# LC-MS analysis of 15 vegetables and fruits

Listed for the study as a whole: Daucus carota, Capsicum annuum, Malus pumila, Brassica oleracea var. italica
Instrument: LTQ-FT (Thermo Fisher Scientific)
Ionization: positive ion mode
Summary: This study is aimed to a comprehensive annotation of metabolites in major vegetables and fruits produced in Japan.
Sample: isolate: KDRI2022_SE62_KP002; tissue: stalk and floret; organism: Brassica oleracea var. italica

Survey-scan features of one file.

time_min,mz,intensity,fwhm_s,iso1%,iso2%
68.35,600.321,2.4e4,51,-,-
68.35,633.303,1.7e4,100,-,-
68.35,852.356,8.7e3,60,-,-
68.35,622.396,8.4e3,21,-,-
68.44,328.285,4.0e4,20,27,-
68.44,532.302,2.0e4,25,-,-
68.44,1005.515,1.3e4,32,-,-
68.44,848.439,1.0e4,20,-,-
68.44,1124.111,8.7e3,101,-,-
68.44,593.323,7.7e3,24,-,-
68.52,318.300,6.8e4,18,-,-
68.52,964.824,1.5e4,213,-,-
68.52,736.550,9.1e3,33,-,-
68.52,1008.517,7.3e3,67,-,-
68.59,612.644,2.1e4,82,-,-
68.59,843.094,1.7e4,132,-,-
68.65,967.425,9.9e3,44,-,-
68.69,336.289,5.6e4,17,21,-
68.76,856.452,9.1e4,21,44,-
68.76,839.426,5.7e4,21,40,-
68.76,677.375,3.1e4,21,-,-
68.76,861.409,2.7e4,13,49,-
68.76,353.268,2.2e4,21,-,-
68.76,877.382,1.9e4,24,-,-
68.80,583.255,5.8e4,20,36,-
68.80,492.271,4.5e4,20,-,-
68.80,613.272,1.1e4,28,-,-
68.80,392.283,7.1e3,41,-,-
68.87,534.319,6.1e4,22,32,-
68.87,1066.480,3.9e4,22,44,-
68.87,718.462,1.4e4,37,-,-
68.87,629.259,9.8e3,14,-,-
68.87,1151.635,9.4e3,28,67,-
68.87,670.705,7.0e3,53,-,-
68.94,550.313,3.0e4,18,-,-
69.11,396.250,1.8e4,24,-,-
69.23,690.507,1.2e4,42,-,-
69.33,481.675,3.3e4,20,49,-
69.33,481.218,2.1e4,29,-,-
69.33,687.305,1.5e4,16,-,-
69.42,532.304,1.3e4,32,-,-
69.42,1020.479,8.9e3,19,-,-
69.50,719.459,7.4e3,47,-,-
69.50,852.346,7.1e3,68,-,-
69.59,534.319,4.5e4,20,31,-
69.59,280.154,3.4e4,27,-,-
69.59,592.359,2.1e4,26,-,-
69.59,750.203,1.8e4,53,-,-
69.59,962.239,1.3e4,50,-,-
69.59,959.676,8.0e3,70,-,-
69.79,1120.608,8.4e3,51,-,-
69.79,791.435,8.0e3,58,-,-
69.86,373.240,8.1e3,222,-,-
70.03,431.219,3.4e4,31,21,-
70.03,751.761,8.5e3,30,-,-
70.11,309.205,2.4e4,28,-,-
70.11,1152.661,8.0e3,64,-,-
70.11,846.069,8.0e3,30,-,-
70.11,409.211,7.4e3,47,-,-
70.18,546.319,4.6e4,32,28,-
70.25,534.318,1.2e5,24,27,-
70.25,342.300,5.6e4,16,-,-
70.25,597.304,2.4e4,32,-,-
70.25,199.133,2.3e4,24,-,-
70.25,843.094,1.7e4,85,-,-
70.25,536.333,1.4e4,20,-,-
70.25,240.159,1.4e4,20,-,-
70.25,462.260,1.3e4,20,-,-
70.25,613.276,9.6e3,35,-,-
70.25,451.286,8.4e3,47,-,-
70.31,747.085,1.6e4,110,-,-
70.38,748.640,1.6e4,251,-,-
70.38,839.169,7.9e3,26,-,-
70.44,322.274,2.1e4,11,-,-
70.50,612.645,1.9e4,72,-,-
70.57,291.195,4.0e4,27,18,-
70.57,229.180,2.0e4,33,-,-
70.57,592.355,1.8e4,61,-,-
70.64,228.195,9.0e4,33,13,-
70.64,450.262,2.3e4,29,-,-
70.64,959.667,1.1e4,17,-,-
70.64,381.243,9.0e3,126,-,-
70.73,638.331,2.5e4,26,-,-
70.73,487.293,1.3e4,88,-,-
70.73,246.134,7.3e3,212,-,-
70.83,852.352,8.5e3,35,-,-
70.93,467.276,3.9e4,91,31,-
70.99,313.273,3.4e4,88,-,-
71.14,502.313,1.6e4,79,-,-
71.14,1042.490,1.1e4,20,-,-
71.14,562.317,8.0e3,32,-,-
71.14,323.240,7.2e3,62,-,-
71.21,583.255,7.0e4,19,32,-
71.27,592.348,3.3e4,32,32,-
71.27,576.328,1.5e4,126,-,-
71.27,847.064,9.1e3,56,-,-
71.32,431.219,3.1e4,56,26,-
71.32,606.362,2.2e4,30,-,-
71.32,597.301,1.7e4,32,-,-
71.32,613.275,1.3e4,27,-,-
71.32,390.266,7.9e3,85,-,-
71.38,859.487,1.2e4,28,-,-
71.38,342.253,9.5e3,285,-,-
71.45,462.261,5.4e4,22,26,-
71.45,567.255,1.5e4,22,-,-
71.45,851.336,1.2e4,32,-,-
71.45,325.255,1.0e4,111,-,-
71.45,612.421,1.0e4,31,-,-
71.52,337.219,7.2e3,119,-,-
71.58,376.287,1.4e4,198,-,-
71.64,818.435,2.1e4,42,-,-
71.64,410.308,1.9e4,15,-,-
71.64,295.190,1.1e4,12,-,-
71.73,842.441,1.3e4,41,-,-
71.73,1151.654,1.2e4,195,49,-
71.73,313.201,1.0e4,15,-,-
71.73,426.180,7.3e3,15,-,-
71.77,355.229,1.5e4,448,-,-
71.77,345.282,1.1e4,267,-,-
71.77,819.435,1.1e4,23,-,-
71.83,859.479,2.5e4,23,55,-
71.83,480.308,1.9e4,122,-,-
71.83,658.329,1.3e4,173,-,-
71.83,615.792,1.1e4,112,-,-
71.83,330.300,9.3e3,14,-,-
71.90,638.329,2.8e4,40,30,-
71.90,1375.728,1.1e4,19,-,-
71.90,839.159,9.0e3,38,-,-
71.96,335.258,5.2e4,22,21,-
71.96,1370.773,4.2e4,14,-,-
71.96,358.164,4.1e4,22,39,-
71.96,366.150,3.7e4,22,38,-
71.96,730.286,3.7e4,28,52,-
71.96,261.221,3.6e4,22,-,-
71.96,696.849,3.2e4,19,-,-
71.96,575.321,2.9e4,25,-,-
71.96,845.463,2.7e4,25,-,-
71.96,748.640,2.4e4,55,-,-
71.96,766.420,2.1e4,22,-,-
71.96,747.424,1.7e4,19,-,-
71.96,610.565,1.5e4,295,-,-
71.96,967.418,1.3e4,57,-,-
71.96,588.369,1.2e4,32,-,-
71.96,751.764,9.9e3,31,-,-
71.96,670.711,9.4e3,56,-,-
72.01,704.334,4.7e4,19,76,-
72.01,750.203,2.9e4,126,-,-
72.01,673.219,2.9e4,253,-,-
72.01,612.645,2.5e4,46,-,-
72.01,964.833,1.6e4,28,-,-
72.01,386.663,1.5e4,22,-,-
72.01,808.467,1.3e4,19,-,-
72.01,777.298,1.0e4,19,-,-
72.01,840.439,8.1e3,15,-,-
72.01,311.222,7.8e3,42,-,-
72.01,279.230,7.3e3,14,-,-
72.07,450.261,3.0e4,34,-,-
72.07,597.306,1.1e4,31,-,-
72.07,778.311,8.5e3,25,-,-
72.20,359.261,2.0e4,411,-,-
72.20,843.488,1.4e4,42,-,-
72.24,341.250,3.7e4,460,-,-
72.24,504.309,1.6e4,22,-,-
72.24,559.327,1.5e4,29,-,-
72.24,536.335,1.1e4,21,-,-
72.24,1117.646,9.3e3,22,-,-
72.29,934.483,1.8e4,22,-,-
72.52,311.221,9.7e3,61,-,-
72.52,829.467,9.4e3,32,-,-
72.52,349.177,8.0e3,16,-,-
72.52,658.337,7.8e3,27,-,-
72.52,309.204,7.8e3,23,-,-
72.59,328.248,7.5e4,28,16,-
72.59,293.211,7.0e4,31,21,-
72.59,719.378,2.3e4,23,-,-
72.59,333.203,1.4e4,23,-,-
72.59,415.224,9.1e3,67,-,-
72.64,714.421,3.8e4,22,54,-
72.64,275.200,2.9e4,23,-,-
72.64,583.256,2.5e4,17,44,-
72.64,818.447,1.2e4,28,-,-
72.64,385.164,1.1e4,23,-,-
72.64,887.509,7.4e3,19,-,-
72.67,409.161,4.8e4,32,24,-
72.67,795.333,3.6e4,19,62,-
72.71,432.238,6.5e4,37,30,-
72.71,267.123,4.2e4,27,-,-
72.71,285.133,2.3e4,19,-,-
72.71,504.257,1.7e4,32,-,-
72.71,476.227,1.6e4,32,-,-
72.71,959.678,1.5e4,19,-,-
72.71,967.433,1.5e4,27,-,-
72.71,503.248,9.4e3,23,-,-
72.71,846.445,8.7e3,10,-,-
72.76,492.308,4.7e4,35,27,-
72.76,490.243,2.3e4,37,-,-
72.76,457.234,1.5e4,23,-,-
72.76,448.233,1.5e4,32,-,-
72.76,847.065,1.1e4,73,-,-
72.76,471.247,1.0e4,19,-,-
72.81,271.188,6.8e4,38,18,-
72.81,266.232,2.8e4,35,-,-
72.81,518.274,1.7e4,19,-,-
72.81,1151.661,1.3e4,20,-,-
72.81,344.269,8.7e3,100,-,-
72.85,494.287,1.2e4,20,-,-
72.90,287.161,1.1e4,28,-,-
72.90,342.249,7.4e3,23,-,-
72.97,435.252,9.5e3,192,-,-
73.10,995.555,1.3e5,23,55,-
73.10,506.262,2.4e4,18,-,-
73.10,557.343,2.1e4,13,-,-
73.10,540.198,1.9e4,14,-,-
73.10,650.438,1.8e4,43,-,-
73.16,990.600,1.1e5,13,54,-
73.16,307.226,7.5e4,18,-,-
73.16,973.576,5.5e4,13,-,-
73.16,233.190,4.4e4,21,-,-
73.16,1011.523,3.7e4,13,-,-
73.16,576.336,2.9e4,14,-,-
73.16,514.249,2.7e4,13,-,-
73.21,518.332,4.8e4,19,-,-
73.32,659.363,1.3e5,21,34,-
73.32,343.266,4.3e4,416,-,-
73.41,256.094,3.8e4,28,-,-
73.45,748.639,1.3e5,31,-,-
73.45,671.961,1.3e5,35,-,-
73.45,674.481,1.2e5,28,-,-
73.45,1120.607,9.4e4,32,-,-
73.45,253.115,6.3e4,19,-,-
73.45,253.056,5.6e4,25,-,-
73.45,253.032,2.8e4,26,-,-
73.51,610.563,1.1e5,28,-,-
73.51,409.206,7.0e4,24,-,-
73.56,650.174,1.2e5,14,94,-
73.56,964.831,1.2e5,28,-,-
73.61,959.680,7.3e4,14,-,-
73.61,253.060,5.2e4,26,-,-
73.74,438.261,4.1e4,15,-,-
73.80,249.206,3.1e4,223,-,-
73.86,650.434,2.0e4,40,-,-
73.92,277.179,1.3e5,24,-,-
73.92,262.144,4.5e4,21,-,-
73.99,538.384,1.4e4,40,-,-
74.20,492.308,1.1e5,32,26,-
74.20,426.262,7.1e4,19,23,-
74.20,299.185,1.6e4,15,-,-
74.27,995.555,1.3e5,19,53,18
74.27,286.310,7.6e4,15,-,-
74.27,233.190,4.7e4,19,-,-
74.27,267.159,2.2e4,15,-,-
74.27,263.122,1.4e4,19,-,-
74.30,469.279,8.7e4,19,30,-
74.30,990.601,7.2e4,15,50,-
74.30,1011.530,3.4e4,15,60,-
74.30,576.336,2.6e4,19,-,-
74.30,518.332,2.4e4,19,-,-
74.30,973.573,2.3e4,15,-,-
74.30,506.264,2.2e4,15,43,-
74.30,557.342,2.1e4,19,-,-
74.30,307.227,2.0e4,19,-,-
74.30,618.383,1.8e4,15,-,-
74.35,604.370,1.3e4,15,-,-
74.35,395.243,1.0e4,15,-,-
74.35,357.245,9.8e3,128,-,-
74.39,387.180,2.9e4,23,-,-
74.39,355.229,1.3e4,48,-,-
74.46,293.211,1.9e4,32,-,-
74.46,839.160,9.0e3,30,-,-
74.52,346.331,9.9e4,20,24,-
74.52,275.200,2.1e4,30,-,-
74.52,464.276,1.4e4,23,-,-
74.52,333.204,1.2e4,16,-,-
74.52,307.191,1.0e4,23,-,-
74.59,512.275,9.9e3,27,-,-
74.59,559.324,8.0e3,37,-,-
74.66,374.290,1.4e4,15,-,-
74.66,851.345,1.2e4,46,-,-
74.66,339.250,1.0e4,19,-,-
74.66,373.238,9.4e3,36,-,-
74.72,536.335,3.2e4,22,27,-
74.72,743.395,2.4e4,60,40,-
74.72,376.287,1.5e4,132,-,-
74.72,640.342,1.3e4,19,-,-
74.72,342.252,9.9e3,48,-,-
74.79,480.308,1.4e4,22,-,-
74.79,328.274,9.8e3,50,-,-
74.84,311.221,7.6e3,39,-,-
75.01,198.185,1.6e4,211,-,-
75.07,610.567,3.2e4,32,-,-
75.07,650.439,2.2e4,67,-,-
75.07,502.734,2.1e4,22,-,-
75.07,476.043,1.7e4,18,-,-
75.07,476.133,1.5e4,26,79,-
75.07,313.237,9.1e3,65,-,-
75.13,1426.824,8.1e4,18,81,-
75.13,503.237,6.6e4,22,44,-
75.13,458.267,6.6e4,22,27,-
75.13,673.219,6.1e4,29,-,-
75.13,495.251,4.9e4,22,75,-
75.13,978.504,4.9e4,22,-,-
75.13,748.640,4.1e4,25,-,-
75.13,732.885,4.0e4,14,48,-
75.13,741.373,3.0e4,16,-,-
75.13,498.259,3.0e4,26,-,-
75.13,964.819,2.9e4,22,-,-
75.13,286.114,2.7e4,22,-,-
75.13,971.018,2.3e4,16,-,-
75.13,959.678,2.2e4,43,-,-
75.13,847.063,2.1e4,40,-,-
75.13,514.232,1.7e4,33,-,-
75.19,278.129,4.0e4,29,-,-
75.19,476.185,3.8e4,22,-,-
75.19,690.528,3.1e4,32,-,-
75.19,476.405,2.8e4,22,-,-
75.19,967.415,2.4e4,29,-,-
75.19,171.076,2.0e4,354,-,-
75.31,311.185,1.1e4,14,-,-
75.38,468.308,1.9e4,19,-,-
75.38,328.274,9.9e3,60,-,-
75.44,452.277,1.0e5,19,24,-
75.44,665.324,5.3e4,21,-,-
75.51,293.211,1.2e4,35,-,-
75.58,383.242,4.6e4,21,-,-
75.58,366.263,4.1e4,25,-,-
75.58,432.295,1.3e4,17,-,-
75.58,423.236,1.3e4,24,-,-
75.58,438.237,1.2e4,46,-,-
75.58,381.245,1.0e4,53,-,-
75.58,328.248,9.8e3,18,-,-
75.58,447.214,8.3e3,20,-,-
75.67,512.272,7.5e3,41,-,-
75.73,559.325,7.7e3,41,-,-
75.73,390.302,7.0e3,20,-,-
75.79,380.989,7.9e3,18,-,-
75.84,464.277,3.9e4,22,23,-
75.84,512.334,1.2e4,18,-,-
75.84,658.332,1.0e4,53,-,-
75.84,277.216,9.5e3,28,-,-
75.90,451.316,1.7e4,18,-,-
75.90,335.219,1.4e4,36,-,-
75.90,751.767,8.5e3,22,-,-
75.90,364.269,6.9e3,41,-,-
75.97,330.263,4.8e4,28,25,-
75.97,295.226,4.5e4,32,16,-
75.97,344.282,1.4e4,17,-,-
75.97,851.344,1.3e4,58,-,-
75.97,367.247,8.4e3,19,-,-
76.03,831.389,1.4e4,41,-,-
76.03,438.240,1.4e4,107,-,-
76.11,640.344,2.8e4,34,-,-
76.11,433.234,1.6e4,37,-,-
76.11,391.284,1.6e4,144,-,-
76.11,633.299,1.1e4,37,-,-
76.20,480.309,1.0e5,24,24,-
76.20,696.419,3.6e4,18,-,-
76.20,679.390,3.5e4,19,-,-
76.27,355.230,1.1e4,90,-,-
76.27,297.242,8.6e3,104,-,-
76.35,556.279,7.6e4,31,-,-
76.35,830.618,2.8e4,31,-,-
76.35,518.121,1.8e4,24,61,-
76.35,518.550,1.5e4,28,-,-
76.35,518.071,1.4e4,27,85,-
76.35,517.715,9.1e3,29,-,-
76.43,545.283,7.6e4,28,51,-
76.43,540.306,7.0e4,31,34,-
76.43,1062.604,6.9e4,23,119,-
76.43,803.942,5.8e4,23,-,-
76.43,537.298,5.7e4,28,72,-
76.43,795.956,5.1e4,19,82,-
76.43,750.203,5.0e4,19,-,-
76.43,843.096,4.8e4,45,-,-
76.43,278.639,4.6e4,28,-,-
76.43,184.073,4.0e4,23,-,-
76.43,674.482,3.8e4,29,-,-
76.43,610.563,3.7e4,36,-,-
76.43,286.625,3.4e4,31,-,-
76.43,613.692,3.3e4,31,-,-
76.43,962.238,3.3e4,36,-,-
76.43,690.539,3.1e4,27,-,-
76.43,615.792,2.5e4,36,-,-
76.43,402.358,2.5e4,22,-,-
76.43,967.422,2.3e4,35,-,-
76.43,839.165,1.8e4,45,-,-
76.43,103.667,1.8e4,18,-,-
76.43,518.524,1.5e4,28,-,-
76.52,518.096,1.8e4,18,-,-
76.52,492.271,1.7e4,41,-,-
76.66,557.283,2.0e4,35,-,-
76.72,671.960,2.1e4,38,-,-
76.79,608.284,3.3e4,29,30,-
76.85,311.222,1.1e4,94,-,-
76.93,359.261,2.1e4,60,22,-
76.93,357.245,9.4e3,56,-,-
76.93,490.291,7.9e3,22,-,-
77.00,351.253,1.9e4,26,-,-
77.00,345.282,1.4e4,33,-,-
77.00,342.253,1.2e4,141,-,-
77.00,344.267,1.0e4,44,-,-
